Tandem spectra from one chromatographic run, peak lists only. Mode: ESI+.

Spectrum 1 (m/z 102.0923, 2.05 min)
Large at m/z 60.0471 102.0918.
Small at m/z 60.0839.

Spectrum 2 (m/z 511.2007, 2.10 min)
Large at m/z 104.1074 184.0730 185.0759 493.3465 511.1968.
Small at m/z 86.0975 105.1109 124.9993 328.2916 455.1341.

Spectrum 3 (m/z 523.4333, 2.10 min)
Large at m/z 184.0730 505.3549 505.4356 523.4289.
Small at m/z 104.1056 185.0760 469.3986 487.4197 505.4094 506.2759.

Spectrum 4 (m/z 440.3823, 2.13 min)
Large at m/z 239.1489 240.1533 241.1533 423.3572 440.3816.
Small at m/z 89.0608 133.0853 377.3355 387.3175 405.3329.

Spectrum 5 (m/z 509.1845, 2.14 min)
Large at m/z 453.1237 509.1802.
Small at m/z 104.1056 184.0757 223.0507 279.1125 321.0273 379.0980 397.0626 492.2217.

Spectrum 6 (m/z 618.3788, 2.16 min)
Large at m/z 88.1132 618.3773.
Small at m/z 531.2740 616.4104.

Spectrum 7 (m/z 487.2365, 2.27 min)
Large at m/z 487.2377.
Small at m/z 149.0329 151.0505 217.1007 235.1082 281.0724 307.1948 427.2145 434.3672 452.3937.

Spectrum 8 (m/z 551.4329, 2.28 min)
Large at m/z 295.1935 534.2847 551.4365.
Small at m/z 59.0634 119.0844 238.1698 493.3403 497.4392 533.4588.

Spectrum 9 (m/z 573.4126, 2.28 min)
Large at m/z 573.4191.
Small at m/z 295.1942 317.1856 453.1821 513.3284 532.1775 537.4298 541.3799 555.4365 571.5679.

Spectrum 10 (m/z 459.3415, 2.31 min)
Large at m/z 459.3412.
Small at m/z 279.2162 301.1383 301.2141 321.2406 339.2349 377.2666 399.2876 399.3104 399.3331.

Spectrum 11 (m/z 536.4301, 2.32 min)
Large at m/z 279.2268 465.3623 478.1966 501.3906 519.4072 536.4290.
Small at m/z 184.0743 223.1732 281.0531 347.2861.

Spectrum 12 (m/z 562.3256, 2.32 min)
Large at m/z 562.3228.
Small at m/z 104.1064 162.9580 491.3854 503.2479 504.1985 509.3982 527.4127 545.2863 545.3265.

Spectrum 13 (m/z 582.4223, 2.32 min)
Large at m/z 184.0727 524.3676 582.4268.

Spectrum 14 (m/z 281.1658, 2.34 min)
Large at m/z 149.0209 150.0253 151.0275.
Small at m/z 206.0895 207.0900 281.1620.

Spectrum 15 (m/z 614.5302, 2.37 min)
Large at m/z 561.4824 579.4896 597.5035 614.5226.
Small at m/z 336.1287 393.3687 407.3839 415.2554 437.3448 543.4786.

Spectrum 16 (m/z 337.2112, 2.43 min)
Large at m/z 59.0622.
Small at m/z 279.0917.

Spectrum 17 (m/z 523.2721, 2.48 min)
Large at m/z 403.2129 505.4247 523.2711.
Small at m/z 59.0638 184.0745 463.2365 469.4054 487.4251 505.3572 506.3617.

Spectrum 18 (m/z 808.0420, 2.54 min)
Large at m/z 546.3528.
Small at m/z 487.2772.

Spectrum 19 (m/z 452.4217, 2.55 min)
Large at m/z 133.0859 239.1488 435.3681.
Small at m/z 89.0604 177.1115.

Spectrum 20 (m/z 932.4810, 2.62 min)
Large at m/z 637.3054 654.3296.
Small at m/z 581.2374 932.4871.

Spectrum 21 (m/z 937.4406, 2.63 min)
Large at m/z 301.1414 659.2872 937.4391.

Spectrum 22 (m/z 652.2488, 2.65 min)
Large at m/z 635.2706 635.2997.
Small at m/z 184.0737 579.2225 635.4020 637.2874 643.2883 644.3285 650.3975.

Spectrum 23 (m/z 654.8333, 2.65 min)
Large at m/z 581.2416 637.3032 638.3094.
Small at m/z 337.0237 393.0857 525.1794 582.2461.

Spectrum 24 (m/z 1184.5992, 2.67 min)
Large at m/z 531.2725 1184.5962.
Small at m/z 397.1992 548.2991 637.3033.

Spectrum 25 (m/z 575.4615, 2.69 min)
Large at m/z 557.4608 575.4667.
Small at m/z 149.0211 205.0831 279.1573 280.1628 389.3411 403.3582 461.3687 539.4429.

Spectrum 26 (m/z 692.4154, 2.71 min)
Large at m/z 675.3837 692.4126.
Small at m/z 119.0840 414.2641 545.2393 563.2579 632.4361 659.2782 660.3033 675.3465.

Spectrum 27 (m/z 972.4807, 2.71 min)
Large at m/z 637.3035 654.3307 972.4785.
Small at m/z 581.2415 638.3073.

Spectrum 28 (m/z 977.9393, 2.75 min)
Large at m/z 659.2845 660.2912 977.9333.
Small at m/z 659.7951 675.2679 917.5981 974.7864.

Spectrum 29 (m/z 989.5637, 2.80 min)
Large at m/z 659.2842 989.5588.
Small at m/z 353.2622.

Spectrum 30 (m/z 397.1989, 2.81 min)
Large at m/z 119.0859 263.1276 397.2000.
Small at m/z 133.0655 135.0803 199.1242 281.2413 337.2858 337.3065 347.2865.

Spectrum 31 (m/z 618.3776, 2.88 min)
Large at m/z 88.1124 618.3698.
Small at m/z 337.2319 338.2341 339.2535 382.1788 531.2738 562.2739 600.4590 616.3935.

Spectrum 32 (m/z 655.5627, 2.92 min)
Large at m/z 638.3063 655.5591.
Small at m/z 59.0624 526.1855 581.2344 582.2424.

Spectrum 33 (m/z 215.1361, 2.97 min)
Large at m/z 113.9494 131.0828 154.9742 173.1293.
Small at m/z 69.9608 85.0355 131.9645 155.0108 173.0895 180.0689.

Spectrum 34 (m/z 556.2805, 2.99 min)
Large at m/z 539.2521.
Small at m/z 159.0794 231.0777 357.0675 371.1025 373.1018 483.1888.

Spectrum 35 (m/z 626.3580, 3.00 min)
Large at m/z 626.3586.
Small at m/z 88.1127 167.0722 345.2719 433.3669 566.3671 591.4478 609.4027 609.5168 624.3492.

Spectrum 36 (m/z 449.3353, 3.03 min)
Large at m/z 59.0629 449.3383.
Small at m/z 59.0903 367.2561 413.3329 414.3407 431.3687 431.4220.

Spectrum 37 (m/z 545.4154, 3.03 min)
Large at m/z 229.0015 435.1686 545.4149.
Small at m/z 183.0402 379.1060.

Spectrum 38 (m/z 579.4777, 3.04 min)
Large at m/z 301.1403.
Small at m/z 561.4915.

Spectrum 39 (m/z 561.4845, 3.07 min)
Large at m/z 561.4849.
Small at m/z 207.1841 283.2265 293.2358 501.3109 525.4440 525.4656 543.3592 543.4668 543.4858.

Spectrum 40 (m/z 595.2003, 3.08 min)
Large at m/z 317.1159 542.4618 559.4678 560.4590 560.4775 577.4847 578.4652 578.4890 595.2071.
Small at m/z 578.2477.

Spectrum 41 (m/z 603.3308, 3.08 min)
Large at m/z 603.3323.
Small at m/z 59.0621 229.0008 317.1752 323.2738 323.2855 435.1704 543.3804 543.4908 545.2608.

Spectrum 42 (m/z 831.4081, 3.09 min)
Large at m/z 553.2563 831.4047.
Small at m/z 301.1383.

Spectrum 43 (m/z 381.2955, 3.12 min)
Large at m/z 381.2968.
Small at m/z 102.1283 103.0881 103.1314 149.0222 260.9603 321.2034 349.3189 363.3319 364.3177.

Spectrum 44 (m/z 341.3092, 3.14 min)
Large at m/z 323.2233 341.3051.
Small at m/z 59.0628 228.0909 229.0460 247.0507 265.0576 281.2462 296.2879 301.1482.

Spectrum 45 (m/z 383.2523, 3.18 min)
Large at m/z 323.2246 383.2513.
Small at m/z 301.1401 341.2365.

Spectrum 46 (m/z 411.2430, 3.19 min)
Large at m/z 329.2421 351.3058.
Small at m/z 411.2440.

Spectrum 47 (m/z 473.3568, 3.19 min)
Large at m/z 473.3585.
Small at m/z 59.0623 137.0565 350.2984 384.2419 413.2578 413.2880 420.3898 456.3847.

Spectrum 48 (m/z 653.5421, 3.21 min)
Large at m/z 653.5381.
Small at m/z 59.0629 347.2435 399.2959 400.2973 401.2860 593.3917 635.4783 635.5396 637.2995.

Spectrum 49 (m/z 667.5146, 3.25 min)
Large at m/z 667.5153.
Small at m/z 309.2085 323.2248 327.2227 383.2465 607.3879 607.4954.

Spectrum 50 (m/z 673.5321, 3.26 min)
Large at m/z 329.2417 673.5336.
Small at m/z 367.2810 389.2607.

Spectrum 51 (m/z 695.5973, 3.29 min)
Large at m/z 351.3066 580.5355 695.5998.
Small at m/z 635.4578.

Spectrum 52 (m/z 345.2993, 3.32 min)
Large at m/z 253.2521 327.2893 328.0813 345.2973.
Small at m/z 98.9857 271.2593 285.1663 309.2445 328.0111 329.0049.

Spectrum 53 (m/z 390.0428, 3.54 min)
Large at m/z 149.0207 150.0260 223.2047 348.9907 349.0520 355.2438 355.2838 372.3354 373.2928 373.3261.

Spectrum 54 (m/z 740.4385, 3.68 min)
Large at m/z 740.4357.
Small at m/z 88.1125 369.1813 381.2971 382.3008 413.2679 414.2657 653.3382 655.3152 723.3718.

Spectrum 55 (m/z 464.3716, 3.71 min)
Large at m/z 74.0977 382.3015 447.2867 464.3755.
Small at m/z 165.0900 181.0267 381.3032 404.2794 423.3223 429.3699.

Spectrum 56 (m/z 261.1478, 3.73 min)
Large at m/z 98.9773 140.0036.
Small at m/z 159.0272 159.0374 160.0321 182.9800 201.0142 208.1736 220.0842 244.1236.

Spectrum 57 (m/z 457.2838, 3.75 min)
Large at m/z 323.2258 397.2792 457.2817.
Small at m/z 289.0986 337.2448 345.1611 401.2247.

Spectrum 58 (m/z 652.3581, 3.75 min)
Large at m/z 635.3251 652.3565.
Small at m/z 523.2034 579.2606.

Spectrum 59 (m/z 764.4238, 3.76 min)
Large at m/z 764.4203.
Small at m/z 220.1774 328.0985 546.2453 546.2755 579.5356 704.5484 723.1908 723.2164 746.4889.

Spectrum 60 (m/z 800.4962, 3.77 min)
Large at m/z 391.2877 392.2846 800.4943.
Small at m/z 59.0628 149.0237 150.0246 167.0312 262.1528 279.1629 393.2886.

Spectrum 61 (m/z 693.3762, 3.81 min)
Large at m/z 414.2688 415.2735 693.3832.
Small at m/z 59.0625 301.1439 302.1443 303.1491 413.2668 633.4362.

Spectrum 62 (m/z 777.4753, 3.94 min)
Large at m/z 219.1753 524.2787 648.3283 704.3937.
Small at m/z 179.1058 468.2176 499.3820 592.2747 742.4449 760.5876.

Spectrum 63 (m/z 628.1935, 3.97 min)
Large at m/z 223.0629 355.0692 371.1003 445.1195 628.1915.
Small at m/z 266.9984 281.0509 341.0167 429.0846 593.1505.

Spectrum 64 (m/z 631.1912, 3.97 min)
Large at m/z 357.0701 358.0696 372.0994 373.0998 374.0989 631.1920.
Small at m/z 224.0663 356.0699 371.1018 448.1153.

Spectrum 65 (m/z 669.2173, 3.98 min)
Large at m/z 669.2205.
Small at m/z 59.0628 219.1732 279.0857 413.2732 544.8256 596.3751 597.4510 611.3884 667.0961.

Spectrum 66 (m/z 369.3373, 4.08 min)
Large at m/z 85.0669 164.9537 266.9806 301.1392 324.3259 369.3414.
Small at m/z 59.0632 88.1099 89.1131 337.2968.

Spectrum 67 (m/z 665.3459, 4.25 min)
Large at m/z 237.1620 665.3443.
Small at m/z 119.0832 133.0622 235.1496 279.1227 411.1864 441.1928 545.2572 603.4355.

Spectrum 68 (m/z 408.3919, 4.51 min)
Large at m/z 149.0226 391.2829.
Small at m/z 113.1318 167.0335 261.1502 279.1590.

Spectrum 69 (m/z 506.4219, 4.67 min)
Large at m/z 88.1142 321.0293 377.1010 433.1512 489.2229 506.4209.
Small at m/z 377.0786 429.2413 433.2567 489.3105.

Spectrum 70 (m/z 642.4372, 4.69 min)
Large at m/z 625.3178 625.4054.
Small at m/z 487.3354 505.3524 512.1939 513.1879 568.2560 569.2557 624.3107.

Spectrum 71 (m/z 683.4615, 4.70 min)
Large at m/z 622.3105 623.3149.
Small at m/z 510.1848 511.1886 566.2475 567.2505 621.3122.

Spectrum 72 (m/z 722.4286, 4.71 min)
Large at m/z 102.1275 621.3074 722.4218.
Small at m/z 509.1804 565.2430.

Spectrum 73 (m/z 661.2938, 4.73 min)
Large at m/z 184.0722.
Small at m/z 659.1360.

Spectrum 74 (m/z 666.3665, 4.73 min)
Large at m/z 621.3085 666.3660.
Small at m/z 509.1814 565.2462.

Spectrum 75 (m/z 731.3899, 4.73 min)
Large at m/z 111.0910 731.3892.
Small at m/z 111.0571 184.0686 414.2857 643.3016 713.4915 713.5258 714.5593 729.0729.

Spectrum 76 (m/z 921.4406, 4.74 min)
Large at m/z 643.2900 921.4390.
Small at m/z 301.1393.

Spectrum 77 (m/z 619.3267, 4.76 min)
Large at m/z 339.2413 431.1234 619.3207.
Small at m/z 433.1684.

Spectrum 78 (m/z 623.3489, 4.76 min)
Large at m/z 455.1274 510.1881 511.1902 566.2506 567.2534.
Small at m/z 223.0519 280.1169 336.1801 337.1807 454.1246.

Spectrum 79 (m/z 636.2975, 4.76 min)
Large at m/z 619.3217 621.3124.
Small at m/z 509.1898 511.1902 565.2413 619.2901 636.3003.

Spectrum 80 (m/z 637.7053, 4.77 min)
Large at m/z 509.1832 565.2458 621.3075.
Small at m/z 223.0512 271.2051 279.1139 335.1764 453.1218.

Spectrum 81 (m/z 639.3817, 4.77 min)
Large at m/z 510.1865 566.2484 622.3110.
Small at m/z 335.1764 336.1798 453.1213 454.1254 509.1829 565.2463 621.3083.

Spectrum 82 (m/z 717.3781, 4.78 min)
Large at m/z 97.0763 184.0731 717.3777.
Small at m/z 265.2726 519.4926 537.5045 622.3160 659.2673 699.5546 700.3758.

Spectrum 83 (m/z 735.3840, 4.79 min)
Large at m/z 621.3080 622.3117.
Small at m/z 114.0911 115.0866 184.0731 510.1847 675.4182.

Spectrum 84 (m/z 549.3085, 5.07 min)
Large at m/z 489.2543 493.2462 549.3145.
Small at m/z 59.0627 317.1010 325.0668 377.3995 437.1889 531.4500 540.9073.

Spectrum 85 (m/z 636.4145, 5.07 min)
Large at m/z 619.2978 636.4217.
Small at m/z 88.1122 257.1900 281.0904 451.1058 563.2054 563.2382 601.4398 619.2585.

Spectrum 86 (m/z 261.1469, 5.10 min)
Large at m/z 98.9764 99.9812 140.0014 159.0303 160.0025 201.0284.
Small at m/z 71.9510 141.0038 159.9978.

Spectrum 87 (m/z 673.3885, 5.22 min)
Large at m/z 59.0623 184.0678 184.0792 283.1250 395.2794 413.2616 496.3117 613.4337 656.4970.
Small at m/z 283.1089.

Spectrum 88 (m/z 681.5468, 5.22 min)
Large at m/z 622.4760 681.5507.
Small at m/z 468.4743 474.4633 492.4827 498.4880 509.1863 621.3044.

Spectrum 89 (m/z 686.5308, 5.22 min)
Large at m/z 149.0226 184.0721 279.1581 391.2852 638.4479 675.5410 686.5301.
Small at m/z 167.0329 205.0863 514.4591.

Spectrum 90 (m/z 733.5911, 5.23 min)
Large at m/z 184.0716 675.5411 733.5892.

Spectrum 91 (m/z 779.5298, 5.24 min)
Large at m/z 697.5214 779.5267.
Small at m/z 514.4576 638.4470.

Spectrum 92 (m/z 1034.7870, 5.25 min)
Large at m/z 697.5264 1034.7942.
Small at m/z 413.2636 514.4516 638.4618 643.2800 644.2982 698.5259.

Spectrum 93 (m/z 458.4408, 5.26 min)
Large at m/z 156.1357 174.1477 325.3086.
Small at m/z 98.0959 440.4099 441.3067 441.3922.

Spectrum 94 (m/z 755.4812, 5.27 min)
Large at m/z 638.4554 697.5273 755.4882.
Small at m/z 514.4599 572.5005 696.4711 705.4979.

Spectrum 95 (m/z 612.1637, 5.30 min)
Large at m/z 223.0624 281.0511 297.0838 355.0701 595.1345 612.1639.
Small at m/z 207.0310 299.0524 371.1022 373.0790.

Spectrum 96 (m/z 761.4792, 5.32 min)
Large at m/z 184.0729 219.1733 632.3356 688.3956 703.5662 744.4575 761.4873.
Small at m/z 185.0740 702.5571 723.5360.

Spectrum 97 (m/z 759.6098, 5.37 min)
Large at m/z 184.0726 701.5573 759.5984.

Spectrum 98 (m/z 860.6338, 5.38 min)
Large at m/z 518.4910 842.5944.
Small at m/z 262.2518 500.4804 536.5029 680.5460.

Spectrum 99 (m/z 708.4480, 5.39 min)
Large at m/z 708.4472.
Small at m/z 88.1118 524.5144 525.5047 593.4850 621.3442 648.5002 649.5009 691.4654 706.1774.

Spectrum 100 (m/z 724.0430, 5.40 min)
Large at m/z 540.4732 541.4774 664.4662 665.4690.
Small at m/z 724.0381.

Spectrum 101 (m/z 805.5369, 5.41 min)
Large at m/z 723.5376 805.5366.
Small at m/z 414.2684 415.2704 540.4765 664.4656.

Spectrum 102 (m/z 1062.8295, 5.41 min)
Large at m/z 701.5605 723.5378 1062.8184.
Small at m/z 184.0721 664.4785 665.4775 724.5427.

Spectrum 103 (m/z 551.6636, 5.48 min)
Large at m/z 469.3420 469.3642 551.6657.
Small at m/z 59.0644 88.1123 413.3155 491.2801 533.4272 533.4787 534.4856.

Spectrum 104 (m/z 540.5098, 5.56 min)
Large at m/z 59.0628 540.5042.
Small at m/z 177.1149 261.1174 264.2681 491.4460 505.4174 505.4595 523.4036 523.4386.

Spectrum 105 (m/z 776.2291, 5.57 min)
Large at m/z 355.0690 371.1001 776.2308.
Small at m/z 184.0721 281.0516 341.0191 429.0849 445.1176 503.1071 741.1906.

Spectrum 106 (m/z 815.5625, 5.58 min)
Large at m/z 815.5601.
Small at m/z 184.0734 219.1749 233.1897 630.4081 711.5245 711.5524 712.4210 757.5466 798.5474.

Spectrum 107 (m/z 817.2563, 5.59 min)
Large at m/z 817.2542.
Small at m/z 59.0624 184.0746 219.1716 632.3135 711.5320 758.5341 758.5831 759.5654 800.5332.

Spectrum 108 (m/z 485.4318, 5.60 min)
Large at m/z 59.0628 485.4302.
Small at m/z 81.0754 256.2540 468.4255 483.8723.

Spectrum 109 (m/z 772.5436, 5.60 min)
Large at m/z 772.5474.
Small at m/z 184.0732 529.4769 653.4757 711.5492 712.5413 713.5096 770.0471 770.0693.

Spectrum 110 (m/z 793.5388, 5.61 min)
Large at m/z 711.5425 793.5303.
Small at m/z 528.4706 528.4919 652.4688 711.5797 734.4365.

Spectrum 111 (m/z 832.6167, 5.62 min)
Large at m/z 774.5599.
Small at m/z 184.0734.

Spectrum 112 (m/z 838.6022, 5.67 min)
Large at m/z 780.5464 838.6062.
Small at m/z 184.0715 578.5214.

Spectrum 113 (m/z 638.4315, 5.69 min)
Large at m/z 509.1839 621.3090 638.4289.
Small at m/z 88.1120 453.1201 565.2413.

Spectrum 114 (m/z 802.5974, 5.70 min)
Large at m/z 219.1735 220.1767 785.5262.
Small at m/z 203.1428 729.4633.

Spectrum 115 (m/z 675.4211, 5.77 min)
Large at m/z 675.4210.
Small at m/z 184.0733 397.2970 617.1746 673.2661.

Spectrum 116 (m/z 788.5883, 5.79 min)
Large at m/z 730.5369 788.5913.
Small at m/z 184.0732.

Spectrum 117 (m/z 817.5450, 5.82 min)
Large at m/z 219.1753 759.5666 817.5479.
Small at m/z 179.1077 184.0733 235.1683 688.3928 730.5308 744.4577 758.5605.

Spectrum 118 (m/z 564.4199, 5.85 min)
Large at m/z 120.9935 289.1828 547.4019.
Small at m/z 193.0160 211.0271 361.2058 365.2977 379.2118 529.4016 546.5067.

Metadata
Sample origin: Homo sapiens
Run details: method: positive mode QTOF; material: serum; time: 12 months; clinical group: fatty liver disease (NAFLD); treatment: subcutaneous leptin
Study: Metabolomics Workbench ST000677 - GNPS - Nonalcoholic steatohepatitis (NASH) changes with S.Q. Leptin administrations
